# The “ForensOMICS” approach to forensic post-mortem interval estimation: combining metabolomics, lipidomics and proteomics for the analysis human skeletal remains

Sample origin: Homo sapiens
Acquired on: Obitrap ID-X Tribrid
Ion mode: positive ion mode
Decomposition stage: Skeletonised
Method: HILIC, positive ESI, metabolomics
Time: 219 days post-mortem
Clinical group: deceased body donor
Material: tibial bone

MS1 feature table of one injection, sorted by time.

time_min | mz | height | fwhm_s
2.86 | 622.363 | 2.8e4 | 12
2.87 | 151.122 | 8.0e4 | 21
2.87 | 231.097 | 7.4e4 | 9
2.87 | 565.359 | 6.0e4 | 21
2.87 | 464.299 | 4.8e4 | 5
2.87 | 163.122 | 4.5e4 | 25
2.87 | 255.097 | 3.6e4 | 6
2.87 | 130.133 | 3.3e4 | 12
2.87 | 155.081 | 3.2e4 | 20
2.87 | 598.418 | 3.0e4 | 10
2.87 | 206.092 | 2.8e4 | 5
2.88 | 124.039 | 1.3e5 | 7
2.88 | 621.391 | 1.3e5 | 16
2.88 | 203.138 | 1.0e5 | 10
2.88 | 423.274 | 5.5e4 | 20
2.88 | 274.273 | 4.7e4 | 13
2.88 | 224.091 | 3.6e4 | 11
2.88 | 226.179 | 2.9e4 | 29
2.89 | 232.078 | 1.6e5 | 13
2.89 | 643.404 | 1.3e5 | 20
2.89 | 665.919 | 1.1e5 | 8
2.89 | 161.107 | 1.0e5 | 20
2.89 | 121.966 | 7.1e4 | 105
2.89 | 199.107 | 6.7e4 | 9
2.89 | 401.261 | 6.3e4 | 22
2.89 | 203.970 | 4.8e4 | 18
2.89 | 183.076 | 4.7e4 | 25
2.89 | 123.964 | 3.9e4 | 35
2.89 | 252.133 | 3.8e4 | 4
2.89 | 172.096 | 3.5e4 | 20
2.89 | 627.101 | 3.1e4 | 5
2.89 | 202.107 | 2.9e4 | 12
2.89 | 173.107 | 2.7e4 | 21
2.91 | 666.421 | 3.8e4 | 20
2.92 | 489.313 | 6.9e4 | 21
2.92 | 115.123 | 6.7e4 | 20
2.92 | 555.853 | 5.3e4 | 7
2.92 | 578.337 | 3.9e4 | 12
2.93 | 160.096 | 1.6e5 | 9
2.93 | 709.945 | 7.1e4 | 22
2.93 | 511.326 | 6.5e4 | 22
2.93 | 224.102 | 4.1e4 | 9
2.93 | 338.341 | 2.8e4 | 9
2.93 | 243.097 | 2.7e4 | 15
2.94 | 225.159 | 1.1e5 | 11
2.94 | 167.117 | 8.0e4 | 24
2.94 | 553.019 | 4.8e4 | 15
2.94 | 250.999 | 4.8e4 | 26
2.94 | 569.068 | 3.7e4 | 8
2.94 | 213.123 | 3.1e4 | 23
2.94 | 379.248 | 3.0e4 | 17
2.96 | 687.932 | 7.5e4 | 17
2.96 | 467.300 | 6.3e4 | 20
2.96 | 534.310 | 6.2e4 | 18
2.96 | 241.117 | 3.1e4 | 12
2.96 | 491.288 | 2.9e4 | 9
2.97 | 523.334 | 7.9e4 | 18
2.97 | 567.360 | 6.9e4 | 23
2.97 | 552.685 | 8.7e4 | 20
2.97 | 775.482 | 6.4e4 | 15
2.98 | 508.324 | 1.3e5 | 12
2.98 | 493.649 | 1.3e5 | 14
2.98 | 478.974 | 8.6e4 | 17
2.98 | 753.469 | 8.2e4 | 16
2.98 | 191.092 | 7.2e4 | 23
2.98 | 508.993 | 4.8e4 | 18
2.98 | 445.789 | 2.9e4 | 5
2.99 | 687.430 | 1.2e5 | 13
2.99 | 599.378 | 1.1e5 | 17
2.99 | 490.285 | 1.1e5 | 10
2.99 | 596.711 | 6.4e4 | 14
2.99 | 523.668 | 5.4e4 | 7
2.99 | 504.791 | 4.1e4 | 10
2.99 | 144.065 | 3.7e4 | 17
2.99 | 284.123 | 3.6e4 | 9
2.99 | 314.170 | 3.6e4 | 5
2.99 | 218.080 | 3.5e4 | 6
2.99 | 153.065 | 3.4e4 | 23
2.99 | 842.022 | 3.4e4 | 22
2.99 | 492.244 | 3.2e4 | 12
2.99 | 864.036 | 3.0e4 | 3
2.99 | 665.795 | 2.8e4 | 7
2.99 | 597.511 | 2.8e4 | 6
2.99 | 139.086 | 2.8e4 | 24
3.00 | 446.259 | 1.8e5 | 9
3.00 | 523.000 | 9.7e4 | 23
3.00 | 643.906 | 9.1e4 | 17
3.00 | 567.025 | 6.9e4 | 28
3.00 | 403.236 | 4.6e4 | 4
3.00 | 231.169 | 4.2e4 | 11
3.00 | 464.633 | 4.0e4 | 12
3.00 | 180.101 | 3.8e4 | 31
3.00 | 140.070 | 3.5e4 | 23
3.00 | 156.065 | 2.7e4 | 9
3.01 | 149.107 | 1.8e5 | 24
3.01 | 665.417 | 1.5e5 | 20
3.01 | 419.315 | 1.5e5 | 23
3.01 | 203.117 | 1.2e5 | 14
3.01 | 552.350 | 1.2e5 | 15
3.01 | 709.443 | 9.5e4 | 12
3.01 | 577.365 | 8.9e4 | 16
3.01 | 731.456 | 8.6e4 | 20
3.01 | 625.727 | 5.1e4 | 7
3.01 | 385.207 | 3.9e4 | 9
3.01 | 492.376 | 3.2e4 | 32
3.01 | 115.086 | 3.1e4 | 25
3.01 | 328.186 | 3.0e4 | 17
3.02 | 146.980 | 1.9e5 | 39
3.02 | 537.675 | 1.2e5 | 16
3.02 | 581.701 | 9.4e4 | 11
3.02 | 508.659 | 8.1e4 | 17
3.02 | 149.023 | 7.4e4 | 42
3.02 | 819.508 | 6.1e4 | 13
3.02 | 797.997 | 5.1e4 | 18
3.02 | 168.065 | 4.8e4 | 27
3.02 | 214.118 | 4.7e4 | 31
3.02 | 213.159 | 4.5e4 | 11
3.02 | 164.118 | 4.4e4 | 20
3.02 | 159.076 | 3.7e4 | 16
3.02 | 167.081 | 3.5e4 | 36
3.02 | 222.148 | 3.0e4 | 9
3.03 | 173.460 | 1.8e5 | 2
3.03 | 127.086 | 1.2e5 | 28
3.03 | 169.097 | 5.0e4 | 22
3.03 | 136.112 | 4.9e4 | 15
3.03 | 279.158 | 4.3e4 | 7
3.03 | 391.284 | 4.2e4 | 23
3.03 | 110.060 | 3.7e4 | 29
3.03 | 597.045 | 3.6e4 | 21
3.03 | 269.124 | 3.4e4 | 20
3.03 | 128.070 | 3.0e4 | 25
3.03 | 277.921 | 3.0e4 | 16
3.03 | 122.071 | 3.0e4 | 30
3.03 | 157.097 | 2.9e4 | 17
3.03 | 162.054 | 2.9e4 | 16
3.03 | 624.956 | 2.7e4 | 6
3.04 | 211.107 | 1.1e5 | 17
3.04 | 754.472 | 5.7e4 | 8
3.04 | 414.321 | 4.7e4 | 14
3.04 | 128.143 | 4.6e4 | 19
3.04 | 256.128 | 3.6e4 | 12
3.04 | 240.133 | 3.5e4 | 16
3.04 | 612.424 | 3.4e4 | 8
3.05 | 179.137 | 1.0e5 | 17
3.05 | 732.459 | 3.4e4 | 10
3.05 | 228.195 | 2.8e4 | 13
3.06 | 402.233 | 2.2e5 | 10
3.06 | 142.122 | 4.5e4 | 30
3.06 | 564.070 | 3.2e4 | 13
3.07 | 420.318 | 5.7e4 | 22
3.07 | 775.984 | 4.8e4 | 22
3.07 | 178.072 | 4.5e4 | 13
3.08 | 173.459 | 1.6e5 | 2
3.08 | 201.975 | 1.3e5 | 21
3.08 | 504.791 | 4.4e4 | 6
3.08 | 156.113 | 3.7e4 | 45
3.08 | 427.377 | 3.2e4 | 38
3.09 | 183.091 | 6.5e4 | 19
3.10 | 341.180 | 9.2e4 | 9
3.10 | 129.065 | 3.0e4 | 3
3.12 | 206.092 | 1.9e5 | 6
3.12 | 137.107 | 8.2e4 | 29
3.12 | 189.102 | 8.1e4 | 21
3.12 | 247.143 | 3.2e4 | 13
3.13 | 107.966 | 4.1e4 | 29
3.13 | 567.694 | 3.4e4 | 10
3.13 | 237.159 | 3.2e4 | 20
3.13 | 193.133 | 2.9e4 | 27
3.13 | 655.078 | 2.8e4 | 10
3.15 | 841.521 | 4.4e4 | 17
3.15 | 170.081 | 3.4e4 | 6
3.17 | 611.386 | 5.1e4 | 11
3.17 | 182.081 | 4.3e4 | 14
3.17 | 195.076 | 3.8e4 | 8
3.18 | 158.081 | 2.1e5 | 6
3.18 | 297.153 | 2.1e5 | 6
3.18 | 314.180 | 2.1e5 | 7
3.18 | 197.091 | 8.9e4 | 19
3.18 | 180.011 | 8.7e4 | 7
3.18 | 188.091 | 4.8e4 | 6
3.18 | 228.133 | 3.4e4 | 10
3.18 | 651.788 | 3.1e4 | 10
3.18 | 543.339 | 3.1e4 | 42
3.18 | 584.471 | 2.9e4 | 21
3.18 | 465.376 | 2.8e4 | 10
3.18 | 672.409 | 2.8e4 | 12
3.18 | 583.743 | 2.8e4 | 7
3.19 | 102.127 | 1.2e5 | 26
3.19 | 213.086 | 7.1e4 | 4
3.19 | 651.453 | 6.6e4 | 2
3.19 | 185.091 | 6.6e4 | 7
3.19 | 103.955 | 5.6e4 | 8
3.19 | 150.054 | 3.6e4 | 25
3.19 | 192.944 | 3.4e4 | 13
3.19 | 117.138 | 3.1e4 | 12
3.19 | 602.942 | 2.9e4 | 6
3.19 | 190.097 | 2.8e4 | 27
3.19 | 125.070 | 2.7e4 | 13
3.20 | 342.212 | 4.7e4 | 9
3.20 | 319.135 | 4.4e4 | 8
3.20 | 582.370 | 3.6e4 | 17
3.20 | 386.238 | 3.1e4 | 14
3.20 | 477.368 | 3.1e4 | 9
3.20 | 184.144 | 2.9e4 | 15
3.20 | 122.096 | 2.9e4 | 33
3.20 | 430.264 | 2.8e4 | 17
3.20 | 253.127 | 1.6e5 | 9
3.20 | 276.107 | 9.6e4 | 9
3.20 | 230.174 | 7.9e4 | 12
3.20 | 640.402 | 3.8e4 | 16
3.20 | 233.128 | 3.4e4 | 27
3.20 | 864.034 | 3.1e4 | 10
3.23 | 492.815 | 3.8e4 | 3
3.24 | 298.185 | 7.8e4 | 7
3.24 | 640.736 | 3.2e4 | 14
3.25 | 270.154 | 2.8e4 | 8
3.26 | 275.109 | 9.5e4 | 7
3.26 | 700.555 | 7.3e4 | 10
3.26 | 147.091 | 6.7e4 | 21
3.26 | 866.095 | 4.1e4 | 26
3.26 | 519.041 | 4.0e4 | 4
3.26 | 191.117 | 3.3e4 | 17
3.26 | 439.381 | 3.2e4 | 15
3.27 | 578.745 | 3.3e4 | 9
3.27 | 945.649 | 3.3e4 | 11
3.28 | 173.461 | 8.1e4 | 5
3.28 | 333.299 | 4.3e4 | 7
3.28 | 227.102 | 3.2e4 | 12
3.28 | 254.159 | 3.0e4 | 7
3.28 | 217.154 | 3.0e4 | 16
3.28 | 558.917 | 2.9e4 | 3
3.28 | 305.302 | 2.7e4 | 17
3.29 | 607.762 | 9.7e4 | 5
3.29 | 231.083 | 5.3e4 | 8
3.29 | 564.070 | 4.3e4 | 6
3.29 | 242.117 | 3.5e4 | 8
3.29 | 965.715 | 3.2e4 | 24
3.29 | 453.416 | 2.8e4 | 4
3.31 | 138.054 | 2.7e4 | 13
3.35 | 211.143 | 1.5e5 | 11
3.35 | 209.101 | 5.7e4 | 9
3.35 | 902.626 | 3.8e4 | 18
3.35 | 680.804 | 3.6e4 | 8
3.35 | 710.494 | 3.5e4 | 16
3.36 | 270.108 | 5.6e4 | 19
3.37 | 627.100 | 3.8e4 | 11
3.37 | 602.942 | 3.2e4 | 6
3.37 | 625.727 | 3.0e4 | 23
3.37 | 512.821 | 2.8e4 | 19
3.38 | 636.444 | 6.0e4 | 16
3.38 | 642.110 | 4.6e4 | 5
3.38 | 152.081 | 4.4e4 | 51
3.38 | 302.134 | 4.2e4 | 19
3.38 | 578.745 | 4.2e4 | 3
3.38 | 666.970 | 3.7e4 | 6
3.38 | 624.955 | 3.6e4 | 24
3.38 | 745.585 | 3.4e4 | 13
3.38 | 779.046 | 3.3e4 | 12
3.38 | 580.929 | 3.1e4 | 6
3.38 | 521.771 | 3.0e4 | 11
3.39 | 519.041 | 3.5e4 | 17
3.41 | 173.462 | 3.8e4 | 5
3.42 | 150.102 | 2.9e4 | 22
3.44 | 164.093 | 4.5e4 | 22
3.46 | 583.743 | 4.7e4 | 10
3.47 | 598.419 | 4.5e4 | 3
3.47 | 489.806 | 3.5e4 | 16
3.47 | 217.106 | 2.8e4 | 27
3.48 | 116.107 | 4.1e4 | 22
3.49 | 174.123 | 3.5e4 | 37
3.49 | 328.149 | 3.4e4 | 9
3.49 | 208.133 | 3.2e4 | 11
3.50 | 113.107 | 1.8e5 | 6
3.50 | 125.107 | 1.7e5 | 39
3.50 | 142.097 | 4.6e4 | 21
3.50 | 229.118 | 3.5e4 | 9
3.50 | 695.481 | 2.9e4 | 5
3.50 | 725.012 | 2.9e4 | 4
3.50 | 379.248 | 2.8e4 | 7
3.50 | 613.094 | 2.8e4 | 6
3.50 | 385.379 | 2.8e4 | 14
3.50 | 220.133 | 2.8e4 | 11
3.51 | 553.018 | 2.7e4 | 9
3.52 | 513.817 | 5.0e4 | 16
3.52 | 732.510 | 3.1e4 | 6
3.52 | 727.525 | 2.8e4 | 6
3.53 | 139.050 | 1.5e5 | 13
3.53 | 187.057 | 1.2e5 | 6
3.53 | 521.771 | 4.4e4 | 6
3.53 | 139.987 | 4.1e4 | 25
3.53 | 125.071 | 3.0e4 | 6
3.53 | 573.356 | 2.7e4 | 3
3.54 | 523.669 | 3.3e4 | 7
3.57 | 177.077 | 1.1e5 | 20
3.57 | 627.435 | 4.7e4 | 13
3.57 | 314.170 | 3.0e4 | 14
3.57 | 528.906 | 2.8e4 | 24
3.58 | 150.091 | 2.8e4 | 25
3.62 | 204.159 | 1.0e5 | 8
3.63 | 125.107 | 1.5e5 | 17
3.63 | 445.789 | 2.7e4 | 5
3.64 | 138.102 | 3.9e4 | 25
3.64 | 665.795 | 3.6e4 | 49
3.64 | 226.118 | 3.0e4 | 25
3.65 | 598.418 | 3.9e4 | 5
3.66 | 135.091 | 7.1e4 | 36
3.66 | 180.101 | 3.3e4 | 35
3.67 | 123.091 | 1.5e5 | 27
3.67 | 223.143 | 4.2e4 | 13
3.67 | 123.964 | 3.0e4 | 114
3.67 | 538.344 | 3.0e4 | 14
3.68 | 122.071 | 5.9e4 | 21
3.68 | 138.054 | 3.2e4 | 10
3.68 | 936.565 | 2.9e4 | 9
3.72 | 563.401 | 2.0e5 | 5
3.72 | 756.532 | 1.6e5 | 2
3.72 | 607.428 | 1.5e5 | 2
3.72 | 705.010 | 1.5e5 | 2
3.72 | 203.138 | 1.4e5 | 33
3.72 | 660.984 | 1.4e5 | 2
3.72 | 549.061 | 1.2e5 | 2
3.72 | 682.997 | 1.2e5 | 5
3.72 | 800.558 | 1.1e5 | 2
3.72 | 836.586 | 1.1e5 | 7
3.72 | 583.408 | 1.0e5 | 4
3.72 | 219.112 | 1.0e5 | 8
3.72 | 161.111 | 1.0e5 | 28
3.72 | 496.420 | 9.9e4 | 3
3.72 | 568.733 | 9.3e4 | 8
3.72 | 469.360 | 8.6e4 | 3
3.72 | 524.373 | 8.2e4 | 2
3.72 | 534.386 | 8.0e4 | 8
3.72 | 713.007 | 7.9e4 | 3
3.72 | 865.593 | 7.7e4 | 4
3.72 | 616.958 | 7.5e4 | 10
3.72 | 651.454 | 7.2e4 | 3
3.72 | 598.084 | 7.1e4 | 2
3.72 | 822.570 | 7.0e4 | 6
3.72 | 141.113 | 6.8e4 | 25
3.72 | 612.425 | 6.5e4 | 3
3.72 | 735.021 | 6.2e4 | 2
3.72 | 646.969 | 6.0e4 | 14
3.72 | 887.608 | 5.9e4 | 4
3.72 | 564.070 | 5.8e4 | 4
3.72 | 484.380 | 5.7e4 | 3
3.72 | 760.460 | 5.7e4 | 4
3.72 | 666.129 | 5.7e4 | 5
3.72 | 863.534 | 5.5e4 | 5
3.72 | 305.302 | 5.5e4 | 7
3.72 | 815.074 | 5.5e4 | 9
3.72 | 179.117 | 5.5e4 | 28
3.72 | 641.538 | 5.5e4 | 3
3.72 | 690.994 | 5.1e4 | 21
3.72 | 464.633 | 5.1e4 | 4
3.72 | 280.096 | 5.1e4 | 5
3.72 | 184.107 | 5.0e4 | 16
3.72 | 177.102 | 4.9e4 | 11
3.72 | 453.784 | 4.8e4 | 3
3.72 | 945.649 | 4.7e4 | 5
3.72 | 578.368 | 4.6e4 | 3
3.72 | 569.068 | 4.6e4 | 7
3.72 | 244.042 | 4.5e4 | 28
3.72 | 628.381 | 4.5e4 | 3
3.72 | 227.127 | 4.5e4 | 4
3.72 | 644.457 | 4.4e4 | 6
3.72 | 708.509 | 4.4e4 | 11
3.72 | 622.394 | 4.4e4 | 10
3.72 | 556.404 | 4.4e4 | 5
3.72 | 506.893 | 4.4e4 | 5
3.72 | 169.133 | 4.2e4 | 44
3.72 | 495.813 | 4.0e4 | 8
3.72 | 293.243 | 3.9e4 | 23
3.72 | 210.159 | 3.9e4 | 31
3.72 | 892.539 | 3.8e4 | 29
3.72 | 784.488 | 3.8e4 | 23
3.72 | 558.916 | 3.7e4 | 10
3.72 | 644.407 | 3.7e4 | 11
3.72 | 483.407 | 3.7e4 | 43
3.72 | 116.070 | 3.7e4 | 25
3.72 | 139.086 | 3.6e4 | 29
3.72 | 906.697 | 3.5e4 | 21
3.72 | 303.144 | 3.2e4 | 8
3.72 | 240.152 | 3.2e4 | 11
3.72 | 136.086 | 3.1e4 | 33
3.72 | 199.107 | 3.1e4 | 5
3.72 | 453.415 | 3.1e4 | 5
3.72 | 217.106 | 3.0e4 | 8
3.72 | 701.558 | 2.9e4 | 17
3.72 | 439.381 | 2.8e4 | 8
3.72 | 284.178 | 2.8e4 | 5
3.73 | 572.932 | 5.0e4 | 18
3.73 | 179.063 | 3.8e4 | 9
3.73 | 114.066 | 3.7e4 | 33
3.73 | 379.248 | 2.8e4 | 13
3.78 | 680.804 | 2.9e4 | 5
3.80 | 553.019 | 4.0e4 | 20
3.82 | 600.381 | 3.2e4 | 8
3.82 | 866.595 | 2.9e4 | 4
3.83 | 113.107 | 2.1e5 | 13
3.83 | 140.052 | 3.7e4 | 14
